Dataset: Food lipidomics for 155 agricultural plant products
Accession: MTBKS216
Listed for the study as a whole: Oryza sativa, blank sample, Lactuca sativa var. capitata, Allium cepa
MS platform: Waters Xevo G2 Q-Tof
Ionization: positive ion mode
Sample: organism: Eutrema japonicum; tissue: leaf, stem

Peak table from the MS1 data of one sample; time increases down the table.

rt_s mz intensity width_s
355 517.297 1.7e3 5
356 666.636 1.4e4 5
356 692.651 4.7e3 5
356 696.649 3.7e3 6
357 857.701 6.3e3 6
357 798.634 3.8e3 7
357 842.664 1.4e3 5
358 856.698 1.1e4 5
359 1002.755 1.2e4 4
360 912.706 3.1e3 5
360 840.645 8.0e3 7
360 886.728 1.4e3 9
361 818.682 2.5e4 7
361 1458.937 1.2e4 10
361 383.366 3.9e3 9
362 828.642 9.3e3 8
362 1028.775 8.6e3 6
362 1441.912 2.7e3 9
364 519.475 3.5e4 6
364 521.490 2.5e3 8
365 844.696 2.7e4 6
365 714.505 4.0e3 23
365 893.542 1.4e3 12
367 871.568 4.1e5 7
367 1055.789 3.3e3 6
367 668.652 2.3e3 8
367 690.500 1.5e3 21
368 872.461 3.8e3 8
368 712.486 2.2e3 20
370 1022.780 2.0e3 6
371 832.698 6.3e4 7
371 397.381 9.3e3 9
371 710.662 7.5e3 6
371 680.653 5.2e3 7
371 681.655 3.8e3 6
371 401.288 3.6e3 6
371 569.431 3.2e3 16
372 1048.796 2.4e3 6
372 568.422 1.9e3 10
374 854.658 6.7e3 8
375 858.714 4.7e4 6
375 1460.956 7.0e3 8
375 842.653 2.9e3 7
375 427.307 1.7e3 6
375 756.551 1.6e3 14
375 863.670 1.6e3 5
375 715.508 1.6e3 22
375 900.752 1.5e3 6
375 718.630 1.4e3 5
376 1443.926 1.9e3 7
376 1463.997 1.4e3 6
379 534.490 1.6e3 7
379 1030.789 8.7e3 5
379 533.491 4.2e3 5
384 1056.806 6.3e3 5
384 834.244 1.5e3 5
385 832.241 2.4e3 4
385 834.660 1.8e3 2
385 529.498 2.4e3 4
386 694.668 9.6e3 5
386 554.442 3.6e3 20
386 833.236 2.2e3 4
386 268.226 3.9e3 5
386 546.524 3.3e3 4
386 695.671 4.7e3 5
388 1030.641 1.5e3 3
388 552.430 4.0e3 13
389 553.437 8.5e3 19
389 1437.966 1.7e3 7
389 846.715 2.2e3 5
389 711.476 1.3e3 3
390 1436.963 2.2e3 7
390 712.495 1.4e3 9
391 856.678 2.8e3 4
391 552.444 1.6e3 3
392 1462.978 5.2e3 6
392 391.284 1.4e3 10
395 547.507 2.6e4 5
395 606.574 3.3e3 6
395 605.563 2.6e3 3
395 592.563 1.5e3 6
398 860.733 4.0e3 5
400 712.481 1.4e3 2
400 708.684 1.8e3 5
402 886.745 1.4e3 3
403 778.527 1.4e3 5
404 1464.996 1.4e3 7
408 876.704 1.5e3 5
409 862.690 4.0e4 5
409 904.728 7.2e3 5
409 890.730 2.6e3 2
409 932.733 1.7e3 5
409 891.726 1.6e3 5
409 978.770 1.5e3 3
409 903.718 4.7e3 5
409 905.736 3.6e3 5
410 561.521 1.7e3 6
412 906.264 1.9e3 4
413 908.256 2.0e3 3
413 710.473 1.7e3 41
414 864.636 2.9e3 3
414 574.554 8.6e3 5
415 296.258 8.7e3 5
415 557.528 4.8e3 4
415 865.647 1.6e3 2
416 813.564 1.8e3 6
416 864.626 1.8e3 2
417 778.535 1.3e3 7
417 871.573 2.2e3 13
419 876.706 4.1e3 4
419 918.743 1.3e3 3
420 391.284 1.6e3 7
422 710.457 1.4e3 2
424 905.733 1.7e3 5
425 575.539 3.6e3 5
425 535.427 1.9e3 7
425 864.707 1.6e4 5
425 906.747 2.5e3 5
427 698.584 2.1e3 5
427 391.280 1.3e3 14
429 911.649 2.4e3 8
429 905.725 1.7e3 9
430 890.723 5.0e5 6
430 932.761 3.1e4 7
430 931.750 3.0e4 6
430 918.753 8.0e3 7
430 895.681 5.8e3 7
430 1006.810 5.8e3 6
430 979.593 1.8e3 6
430 912.667 1.3e3 4
431 960.766 4.8e3 7
431 904.741 4.2e3 7
431 1020.831 2.5e3 8
431 981.601 2.5e3 7
433 946.753 2.0e3 8
434 852.705 1.3e4 5
436 878.722 2.5e3 6
437 879.728 1.7e3 7
438 980.279 2.2e3 4
438 842.714 1.5e3 7
438 882.751 1.5e3 4
438 882.737 1.8e3 8
438 714.507 1.6e3 28
439 840.708 8.0e3 7
439 881.752 1.6e3 3
440 936.758 1.3e3 5
441 871.689 1.7e3 7
441 866.724 3.8e4 6
441 908.758 5.4e3 7
442 908.764 6.8e3 4
442 907.750 4.4e3 7
446 892.740 2.1e5 7
446 934.779 1.8e4 7
446 933.766 1.5e4 7
446 1008.821 3.2e3 7
446 962.779 2.5e3 7
446 913.676 1.7e3 8
446 710.467 1.6e3 11
447 680.597 1.7e4 6
447 897.695 4.3e3 7
447 921.772 3.6e3 7
447 906.752 2.8e3 8
447 1022.830 1.6e3 6
449 854.723 1.1e4 7
452 704.639 1.4e3 6
453 918.755 2.7e4 5
453 880.740 6.9e3 6
453 960.795 3.3e3 6
453 959.786 2.6e3 6
454 842.724 3.3e3 7
454 843.722 2.2e3 6
455 710.476 1.5e3 10
456 710.630 2.5e3 3
456 651.573 2.5e3 5
456 630.581 1.6e3 6
457 668.598 9.9e3 4
457 709.624 2.3e3 4
458 536.437 2.8e4 23
460 910.777 1.8e4 7
460 873.696 4.2e3 7
460 984.826 2.9e3 7
460 882.753 2.4e3 6
460 939.785 1.9e3 9
461 868.739 2.2e5 7
461 909.767 1.7e4 7
461 998.835 1.7e3 6
461 535.429 1.6e3 22
463 894.755 2.7e5 7
463 936.794 1.9e4 10
463 935.782 1.7e4 5
463 964.796 3.1e3 11
465 1010.837 3.1e3 6
465 830.731 1.4e3 8
466 856.740 5.8e3 8
466 908.758 3.6e3 13
466 688.498 1.3e3 16
468 880.719 6.8e4 7
468 921.757 1.5e4 7
468 863.691 9.8e3 6
468 197.080 5.6e3 7
468 969.587 3.6e3 6
468 972.593 3.1e3 4
468 950.769 2.3e3 4
469 920.771 1.1e4 6
471 857.521 1.1e4 5
471 844.738 9.4e3 6
471 808.698 2.9e3 5
471 771.594 1.4e3 5
472 766.649 9.7e4 6
472 855.521 9.7e3 5
473 750.630 1.8e3 7
474 708.627 6.0e3 5
474 749.648 1.4e3 7
475 884.765 1.4e3 7
476 908.771 4.6e3 3
476 870.755 6.3e4 6
476 912.797 8.3e3 7
476 911.784 6.3e3 7
476 875.705 2.1e3 6
476 986.841 1.4e3 8
478 873.756 1.7e3 7
479 966.822 1.7e3 5
480 896.771 7.0e4 6
480 938.809 8.9e3 9
480 937.799 6.4e3 11
480 910.794 1.7e3 8
481 1012.852 1.7e3 9
481 901.721 2.4e3 5
483 858.748 3.3e3 5
484 658.611 1.3e4 6
484 700.646 2.6e3 6
485 642.581 1.7e3 6
486 699.645 1.9e3 6
486 922.783 1.4e4 6
487 684.628 6.4e3 6
487 964.827 2.6e3 6
488 884.777 1.5e3 7
489 847.761 1.7e3 3
489 963.809 2.1e3 6
492 846.751 1.6e4 4
492 888.794 3.1e3 4
492 887.779 2.2e3 7
492 710.481 1.5e3 7
493 877.723 1.9e3 7
494 872.767 4.4e4 6
494 914.807 8.3e3 6
494 913.796 5.2e3 6
494 916.804 1.5e3 8
495 988.847 1.8e3 4
497 898.783 3.4e4 7
499 940.824 4.7e3 8
499 939.810 4.2e3 7
499 927.812 1.6e3 7
499 903.741 1.4e3 7
500 672.625 2.6e3 5
500 936.805 2.1e3 7
500 936.795 2.5e3 5
500 796.737 1.8e3 10
503 926.815 1.9e3 10
503 823.753 1.9e3 6
503 924.799 4.7e3 7
503 688.486 1.7e3 21
504 822.753 2.9e3 7
508 848.768 4.1e3 7
508 886.781 1.4e3 8
509 849.771 2.4e3 7
511 966.839 1.6e3 4
511 876.786 1.4e3 8
511 688.496 1.5e3 7
512 924.799 5.6e3 6
512 810.754 1.4e3 8
512 950.817 3.9e3 5
513 874.784 6.3e3 10
513 802.726 1.8e3 6
514 686.642 5.1e4 6
514 728.679 1.2e4 6
514 727.668 1.1e4 6
514 1355.257 3.7e3 6
514 691.598 1.4e3 4
515 669.616 9.6e3 6
515 714.670 4.6e3 6
515 756.688 2.0e3 6
515 632.632 1.7e3 9
515 700.655 1.4e3 4
516 712.657 5.4e3 6
518 691.623 2.6e3 4
519 395.366 3.6e3 7
520 690.616 5.6e3 5
520 942.837 1.5e3 5
521 900.798 7.7e3 10
521 704.623 1.8e3 3
522 704.642 2.2e3 3
522 927.817 3.0e3 6
522 705.636 1.9e3 4
523 409.380 2.8e3 5
523 941.816 1.3e3 3
523 926.814 4.1e3 5
523 840.755 1.6e3 4
524 704.631 2.9e3 4
525 1005.861 1.8e3 5
526 964.830 1.3e4 5
526 688.487 1.5e3 29
527 721.673 1.8e3 7
528 678.615 4.7e4 7
528 383.366 3.2e4 7
528 720.661 2.9e3 8
528 1339.199 2.1e3 7
528 719.641 2.0e3 7
529 706.640 1.5e3 9
530 850.784 3.5e3 7
530 700.667 1.3e3 10
534 877.805 3.8e3 7
535 876.799 5.5e3 7
537 734.677 3.5e3 9
537 902.818 3.4e3 8
537 733.653 1.5e3 11
538 692.632 7.6e4 7
538 397.382 4.7e4 7
538 1367.234 4.2e3 8
538 733.659 2.2e3 7
539 978.849 1.7e4 6
539 1020.886 1.9e3 5
539 720.667 1.5e3 10
539 697.589 1.4e3 10
540 952.832 2.3e3 9
545 755.703 3.3e3 9
545 966.847 2.7e3 6
545 697.642 1.9e3 10
546 714.674 1.6e4 10
546 756.711 3.7e3 8
546 697.649 2.6e3 9
546 660.666 1.4e3 9
549 928.832 2.7e3 10
550 397.379 1.3e3 2
550 954.846 1.6e3 6
550 929.837 1.6e3 6
552 993.855 2.2e3 2
552 383.367 3.2e3 6
553 680.633 3.1e3 6
554 992.859 3.1e3 4
555 993.855 1.8e3 3
558 980.862 4.6e3 5
559 878.814 1.4e3 5
559 391.282 1.4e3 6
560 904.826 1.7e3 4
561 942.848 1.6e3 4
563 968.861 3.8e3 4
564 728.691 1.6e3 3
565 969.878 2.0e3 3
565 694.647 6.9e3 6
566 397.382 5.5e3 6
566 695.650 3.7e3 5
566 980.870 1.4e3 2
566 391.283 1.6e3 10
567 1006.879 1.6e3 5
569 981.867 1.8e3 2
572 783.734 2.1e3 2
574 743.708 6.5e3 10
575 956.855 1.7e3 6
576 1024.917 1.4e3 3
577 982.874 4.7e3 6
578 742.703 1.2e4 10
578 784.742 2.9e3 9
579 783.728 2.9e3 7
579 391.282 1.4e3 8
580 725.678 1.3e3 3
582 391.283 1.4e3 5
584 994.876 1.4e3 3
585 688.488 1.4e3 4
598 391.287 1.3e3 3
606 811.759 1.6e3 3
606 772.745 1.8e3 1
610 812.768 1.8e3 8
610 811.758 1.7e3 6
611 770.735 6.7e3 10
615 391.278 1.3e3 2
617 391.283 1.5e3 21
635 391.283 1.3e3 5
643 798.767 4.4e3 8
644 799.767 2.5e3 7
664 391.284 1.5e3 18
683 391.285 1.7e3 17
711 391.283 1.4e3 5
727 391.284 1.5e3 16
744 391.282 1.3e3 16
762 710.472 1.4e3 18
769 688.484 1.7e3 7
770 688.494 1.5e3 3
800 144.981 1.5e3 14
806 144.977 1.3e3 1
